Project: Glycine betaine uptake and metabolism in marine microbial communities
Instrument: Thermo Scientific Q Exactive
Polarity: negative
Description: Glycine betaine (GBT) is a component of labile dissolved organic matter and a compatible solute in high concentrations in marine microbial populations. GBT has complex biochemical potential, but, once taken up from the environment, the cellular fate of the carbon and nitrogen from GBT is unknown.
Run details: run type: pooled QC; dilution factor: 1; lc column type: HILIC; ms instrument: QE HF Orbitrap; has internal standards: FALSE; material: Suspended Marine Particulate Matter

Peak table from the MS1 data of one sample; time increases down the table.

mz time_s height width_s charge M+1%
336.3274 380 1.0e5 32 - -
101.0232 380 9.8e4 23 - -
325.1847 381 1.2e5 20 - -
87.0188 382 9.1e4 5 - -
162.0777 383 1.1e5 9 - -
114.9351 384 7.5e5 7 - -
60.8695 384 5.7e5 7 - -
146.9725 384 1.6e5 38 - -
80.0105 384 1.4e5 16 - -
126.9970 385 7.3e5 11 - -
63.9994 385 1.2e5 10 - -
167.0569 386 8.5e4 6 - -
187.0618 386 7.4e4 10 - -
144.9567 387 9.6e4 15 - -
61.0270 388 1.9e5 8 - -
82.0286 389 6.2e5 5 - -
114.0185 389 2.5e5 17 - -
97.0396 389 1.5e5 7 - -
108.0555 389 1.3e5 15 - -
272.9722 389 1.2e5 29 - -
198.0779 389 1.2e5 6 - -
61.0086 389 1.1e5 9 - -
96.9589 390 2.1e5 8 - -
227.8328 390 1.8e5 34 - -
61.0057 390 1.1e5 6 - -
61.0362 391 1.6e5 17 - -
60.9736 391 1.4e5 10 - -
74.0235 391 1.4e5 10 - -
138.0187 391 1.2e5 53 - -
72.0079 391 1.1e5 20 - -
119.0340 391 1.0e5 7 - -
60.9788 392 2.0e5 7 - -
61.0046 392 2.0e5 22 - -
72.9919 392 1.0e5 6 - -
194.9053 393 1.2e5 9 - -
114.9351 394 6.7e5 8 - -
137.9395 394 1.8e5 20 - -
92.0242 395 7.7e5 5 - -
145.0510 395 7.7e5 5 - -
60.8695 395 6.1e5 15 - -
